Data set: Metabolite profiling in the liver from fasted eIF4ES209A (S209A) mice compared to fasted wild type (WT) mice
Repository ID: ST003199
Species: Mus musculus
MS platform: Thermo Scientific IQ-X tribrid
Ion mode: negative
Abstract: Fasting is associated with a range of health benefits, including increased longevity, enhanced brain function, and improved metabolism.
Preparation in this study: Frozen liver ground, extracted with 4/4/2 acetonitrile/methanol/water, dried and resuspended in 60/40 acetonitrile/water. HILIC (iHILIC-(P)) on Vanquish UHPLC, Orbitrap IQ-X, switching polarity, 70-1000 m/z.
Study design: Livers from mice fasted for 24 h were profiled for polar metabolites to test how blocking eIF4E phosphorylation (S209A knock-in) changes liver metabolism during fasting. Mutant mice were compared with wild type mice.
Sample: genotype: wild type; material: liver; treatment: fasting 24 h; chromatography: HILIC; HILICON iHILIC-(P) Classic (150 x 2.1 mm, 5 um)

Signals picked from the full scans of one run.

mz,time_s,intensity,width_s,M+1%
72.993,286,1.7e4,28,-
162.042,286,1.3e4,6,-
125.900,288,5.1e4,26,-
294.077,288,2.0e4,8,-
415.184,288,1.7e4,11,-
219.175,288,1.5e4,119,-
139.051,289,2.9e4,11,-
107.923,291,6.9e4,6,-
457.014,291,4.5e4,9,18
286.998,291,2.6e4,8,-
158.950,291,1.9e4,6,-
146.912,291,1.7e4,23,-
202.940,291,1.6e4,6,-
201.113,293,1.6e5,14,11
715.185,293,1.5e5,9,25
169.062,293,1.3e5,9,7
148.039,293,9.5e4,11,-
78.959,293,9.0e4,12,-
145.062,293,7.7e4,9,-
320.092,293,7.7e4,11,10
127.051,293,7.6e4,9,-
219.099,293,7.4e4,14,10
209.054,293,5.5e4,9,-
100.053,293,4.6e4,14,-
217.119,293,4.6e4,11,-
178.543,293,4.5e4,11,-
125.072,293,4.1e4,9,-
398.160,293,3.5e4,9,-
549.116,293,3.0e4,9,-
357.115,293,2.5e4,11,-
435.066,293,2.2e4,11,-
143.083,293,2.2e4,11,-
188.070,293,2.1e4,9,-
179.039,293,2.0e4,9,-
192.034,293,1.9e4,9,-
323.100,293,1.3e4,12,-
89.274,293,1.3e4,12,-
182.119,293,1.2e4,17,-
300.040,294,1.1e5,11,9
379.071,294,3.9e4,11,-
102.020,294,3.4e4,9,-
568.177,294,3.3e4,12,28
89.272,294,1.6e4,12,-
349.058,294,1.5e4,8,-
567.151,294,1.3e4,6,-
258.135,296,1.6e4,15,-
171.848,297,3.3e4,17,-
96.020,297,2.1e4,14,-
386.121,297,1.2e4,9,-
266.999,299,1.2e5,8,-
268.997,299,1.1e5,8,-
310.097,299,5.3e4,12,-
189.004,299,4.8e4,6,-
158.082,299,4.6e4,23,-
313.696,299,3.4e4,6,-
311.698,299,3.4e4,8,-
161.009,299,2.7e4,6,-
543.118,299,2.6e4,6,-
624.373,299,2.3e4,12,31
257.089,299,1.6e4,9,-
139.034,299,1.5e4,11,-
335.146,299,1.3e4,11,-
190.054,299,1.2e4,9,-
224.763,300,1.9e5,8,-
272.944,300,1.9e5,6,-
270.946,300,1.7e5,6,-
130.092,300,1.3e5,9,15
180.842,300,1.2e5,6,-
178.844,300,1.2e5,6,-
220.767,300,1.0e5,8,-
324.986,300,5.8e4,8,-
322.988,300,5.8e4,6,-
226.761,300,4.3e4,8,-
228.004,300,2.7e4,11,-
203.067,300,2.7e4,26,-
358.051,300,2.6e4,6,-
130.096,300,2.0e4,11,-
292.005,300,2.0e4,6,-
290.007,300,1.9e4,6,-
228.972,300,1.6e4,8,-
230.970,300,1.5e4,8,-
169.850,302,9.7e4,17,-
254.933,302,7.3e4,6,-
252.935,302,7.1e4,8,-
167.852,302,6.7e4,17,-
185.029,302,1.5e4,6,-
221.067,302,1.4e4,12,-
396.110,302,1.3e4,6,-
260.096,303,5.1e4,17,17
110.985,303,3.3e4,9,-
178.815,303,1.9e4,17,-
340.104,303,1.5e4,12,-
307.084,303,1.3e4,11,-
176.817,303,1.2e4,15,-
199.072,305,1.6e5,11,9
376.118,305,2.0e4,12,-
282.111,305,1.9e4,9,-
207.078,305,1.5e4,6,-
375.166,305,1.4e4,9,-
204.030,305,1.3e4,9,-
155.083,305,1.2e4,11,-
102.056,306,2.2e5,12,4
224.166,306,1.9e5,6,13
169.098,306,1.8e5,11,9
109.041,306,1.8e5,8,-
278.125,306,7.5e4,14,12
160.062,306,6.9e4,9,-
188.093,306,5.8e4,12,11
118.051,306,4.8e4,8,-
149.046,306,4.6e4,12,-
159.078,306,4.3e4,8,-
176.093,306,3.7e4,8,-
156.043,306,2.8e4,8,-
162.077,306,2.0e4,9,-
86.025,306,2.0e4,15,-
134.082,306,1.7e4,11,-
190.051,306,1.4e4,8,-
384.153,308,1.7e5,7,17
142.999,308,5.1e4,9,-
406.135,308,4.5e4,9,-
121.051,308,3.7e4,9,-
202.109,308,3.3e4,10,-
158.119,308,3.1e4,9,-
587.268,308,2.5e4,7,-
175.025,308,2.2e4,8,-
158.046,308,2.2e4,11,-
160.098,308,1.9e4,9,-
204.088,308,1.8e4,9,-
501.232,308,1.4e4,6,-
146.046,309,1.8e5,13,6
769.312,309,1.5e5,7,38
307.105,309,1.2e5,7,13
281.089,309,1.0e5,9,-
738.270,309,9.1e4,7,38
470.189,309,8.9e4,9,24
652.234,309,7.8e4,7,34
855.349,309,6.6e4,6,42
128.072,309,4.7e4,10,-
401.107,309,2.2e4,7,-
241.108,309,1.3e4,20,-
123.902,311,1.4e5,9,-
125.900,311,5.5e4,9,-
557.136,311,3.8e4,9,30
803.235,311,3.5e4,7,-
920.314,311,3.3e4,9,44
190.072,311,2.8e4,15,-
295.068,311,2.0e4,9,-
263.040,311,2.0e4,12,-
127.897,311,2.0e4,9,-
303.050,311,1.8e4,9,-
863.321,311,1.6e4,9,-
132.868,311,1.4e4,10,-
478.162,312,1.3e5,13,18
289.056,312,6.4e4,7,-
184.098,312,5.7e4,9,-
76.238,312,5.2e4,9,-
889.257,312,3.4e4,7,39
76.239,312,3.2e4,9,-
365.051,312,2.1e4,12,-
182.536,312,1.8e4,6,-
231.124,312,1.3e4,12,-
304.122,312,1.2e4,6,-
88.988,314,1.4e5,23,-
203.542,314,1.1e5,7,14
406.166,314,5.1e4,7,19
131.085,314,3.2e4,9,-
93.046,314,2.8e4,21,-
301.141,314,2.2e4,7,-
295.140,314,1.6e4,13,-
445.603,314,1.4e4,6,-
746.242,314,1.4e4,10,-
366.104,315,3.7e4,15,-
300.128,315,3.5e4,9,-
151.017,315,3.5e4,12,19
419.107,315,3.1e4,8,-
708.123,315,2.1e4,8,-
392.530,315,1.5e4,9,-
339.079,315,1.3e4,11,-
173.093,317,9.5e4,12,7
170.997,317,7.5e4,12,-
337.044,317,6.0e4,14,12
367.118,317,5.9e4,9,-
151.020,317,5.7e4,9,-
250.952,317,5.4e4,14,-
441.089,317,2.9e4,9,-
152.023,318,1.5e5,9,5
108.020,318,1.1e5,9,-
362.114,318,9.6e4,11,14
418.129,318,6.7e4,11,19
199.098,318,6.1e4,12,12
303.060,318,3.4e4,9,-
341.016,318,2.0e4,8,-
215.067,318,1.8e4,14,-
249.003,318,1.6e4,8,-
126.031,318,1.5e4,12,-
267.135,318,1.5e4,9,-
323.030,318,1.4e4,9,-
188.982,318,1.3e4,11,-
325.042,320,7.9e4,9,-
305.029,320,3.1e4,11,-
256.119,320,2.0e4,23,-
214.022,320,1.6e4,14,-
134.028,320,1.3e4,11,-
151.038,320,1.2e4,12,-
196.029,321,6.7e4,17,9
116.929,321,5.8e4,23,-
350.109,321,4.0e4,11,15
286.130,321,2.6e4,8,-
308.125,321,2.0e4,12,-
444.121,321,1.9e4,9,-
194.906,321,1.8e4,12,-
260.114,321,1.5e4,9,-
152.002,321,1.3e4,18,-
100.040,323,3.8e4,22,-
218.067,323,3.4e4,11,-
254.016,323,2.1e4,20,-
137.987,323,1.7e4,12,-
231.088,323,1.6e4,9,-
192.034,323,1.4e4,12,-
113.024,324,4.8e4,15,-
199.038,324,3.1e4,8,-
223.082,324,1.8e4,8,-
404.194,324,1.3e4,9,-
140.072,326,1.4e5,47,-
145.062,326,8.2e4,8,-
390.134,326,6.7e4,9,15
206.067,326,3.9e4,11,-
314.161,326,1.7e4,11,-
377.143,326,1.4e4,14,-
105.936,326,1.3e4,11,-
365.136,326,1.2e4,9,-
202.109,327,1.1e5,9,10
217.108,327,9.4e4,11,10
91.030,327,6.7e4,21,-
215.056,327,6.2e4,119,-
184.062,327,5.9e4,46,11
96.009,327,3.9e4,38,-
171.041,327,2.6e4,9,-
187.085,327,2.2e4,8,-
233.078,327,1.8e4,9,-
270.101,327,1.6e4,63,-
365.157,327,1.6e4,8,-
206.047,327,1.4e4,11,-
261.066,327,1.4e4,9,-
105.019,329,1.7e5,12,-
322.046,329,1.4e5,11,7
230.103,329,7.2e4,8,-
255.110,329,5.1e4,12,-
127.076,329,4.9e4,12,-
305.020,329,4.2e4,9,-
136.040,329,3.0e4,11,-
214.833,329,2.2e4,9,-
248.114,329,1.8e4,8,-
212.835,329,1.7e4,12,-
392.168,329,1.5e4,25,-
131.046,329,1.2e4,9,-
123.902,330,1.3e5,15,-
222.098,330,5.2e4,11,-
100.986,330,3.8e4,19,-
283.078,330,2.4e4,9,-
127.897,330,1.7e4,17,-
95.980,330,1.7e4,40,-
180.034,330,1.3e4,8,-
165.077,330,1.3e4,11,-
302.055,332,1.1e5,15,-
225.099,332,9.8e4,9,10
125.900,332,6.5e4,14,-
302.088,332,4.3e4,8,-
414.170,332,4.2e4,8,-
225.065,332,2.7e4,8,-
132.067,334,2.0e5,8,5
259.130,334,1.9e5,8,11
268.050,334,3.4e4,9,-
197.082,334,2.2e4,9,-
261.041,334,1.9e4,8,-
116.051,334,1.7e4,9,-
404.168,334,1.7e4,22,-
344.147,334,1.7e4,14,-
81.046,334,1.7e4,9,-
247.119,334,1.5e4,9,-
159.093,334,1.5e4,8,-
154.051,335,1.1e5,8,9
495.119,335,1.1e5,11,25
173.540,335,8.5e4,11,17
110.061,335,8.3e4,8,-
152.535,335,3.2e4,26,-
177.040,335,3.2e4,37,-
254.034,335,1.9e4,17,-
181.037,335,1.5e4,9,-
348.087,337,9.8e4,12,15
319.097,337,8.4e4,9,11
242.078,337,8.1e4,9,8
704.149,337,3.1e4,9,27
293.114,338,4.4e4,9,-
362.103,340,6.3e4,9,14
246.081,340,4.6e4,8,24
278.055,340,3.4e4,9,-
173.829,340,2.9e4,21,-
286.130,340,2.3e4,9,-
431.587,340,2.3e4,8,-
244.119,340,2.1e4,21,-
864.181,340,2.1e4,8,-
306.148,340,1.8e4,9,-
227.007,340,1.7e4,5,-
613.304,340,1.5e4,9,37
213.017,340,1.5e4,15,-
185.057,340,1.3e4,18,-
228.124,340,1.2e4,18,-
167.837,341,1.8e5,20,-
136.863,341,1.3e5,24,-
171.831,341,1.2e5,20,-
290.099,341,1.1e5,8,8
119.035,341,8.4e4,14,-
189.004,341,5.0e4,23,-
153.031,341,4.5e4,11,-
274.058,341,2.8e4,9,-
138.860,341,2.2e4,24,-
350.146,341,1.7e4,6,-
161.057,341,1.7e4,12,-
420.145,341,1.4e4,9,-
279.099,341,1.2e4,14,-
205.083,343,2.0e5,11,8
338.110,343,1.5e5,8,14
93.045,343,9.8e4,8,-
124.991,343,7.5e4,15,-
305.081,343,4.5e4,8,-
198.088,343,3.5e4,11,-
125.097,343,2.5e4,9,-
212.023,343,1.8e4,8,-
197.808,343,1.7e4,18,-
280.069,343,1.4e4,6,-
290.107,343,1.3e4,6,-
374.086,343,1.3e4,6,-
145.062,344,1.2e5,12,-
187.072,344,1.0e5,15,8
192.051,344,5.1e4,9,-
229.000,344,3.5e4,21,-
304.086,344,3.1e4,8,-
310.097,344,3.1e4,8,-
171.103,344,2.9e4,9,-
206.031,344,2.9e4,20,-
162.023,344,2.8e4,9,-
241.083,344,2.5e4,9,-
252.076,344,1.5e4,9,-
429.236,344,1.3e4,8,-
321.130,346,1.2e5,8,13
75.009,346,1.1e5,9,-
117.019,346,1.1e5,18,-
189.040,346,8.5e4,9,-
242.103,346,5.4e4,15,-
196.048,346,4.3e4,8,-
160.062,346,3.4e4,15,-
204.999,346,2.7e4,12,-
216.089,346,2.6e4,8,-
304.063,346,2.5e4,14,-
206.067,346,2.5e4,9,-
243.146,346,2.2e4,9,-
217.096,346,2.1e4,9,-
202.083,346,1.8e4,11,-
199.038,346,1.7e4,15,-
194.906,346,1.3e4,14,-
242.991,346,1.3e4,12,-
92.928,347,2.0e5,11,-
146.082,347,1.6e5,6,-
226.039,347,1.6e5,9,-
298.060,347,1.6e5,11,10
94.925,347,1.4e5,11,-
202.120,347,1.3e5,9,10
145.014,347,1.2e5,18,-
87.009,347,1.2e5,71,-
159.066,347,1.0e5,8,-
167.013,347,1.0e5,6,-
201.088,347,9.7e4,8,-
312.999,347,9.3e4,8,-
71.014,347,9.0e4,21,-
300.040,347,8.7e4,44,10
246.110,347,8.3e4,11,-
242.115,347,8.2e4,8,-
132.946,347,8.1e4,8,-
196.065,347,8.0e4,20,-
78.959,347,7.2e4,8,-
133.014,347,6.4e4,14,-
208.935,347,6.3e4,8,-
215.033,347,5.5e4,11,-
303.050,347,5.4e4,14,-
236.060,347,5.4e4,9,-
135.035,347,5.0e4,8,-
195.051,347,4.8e4,52,-
302.161,347,4.8e4,8,-
166.018,347,4.8e4,17,-
135.033,347,4.7e4,8,-
269.055,347,4.4e4,9,-
150.042,347,4.2e4,8,-
188.093,347,4.0e4,15,-
290.088,347,3.5e4,8,-
190.072,347,3.2e4,9,-
108.902,347,3.2e4,12,-
172.001,347,2.9e4,12,-
124.007,347,2.6e4,12,-
134.943,347,2.6e4,6,-
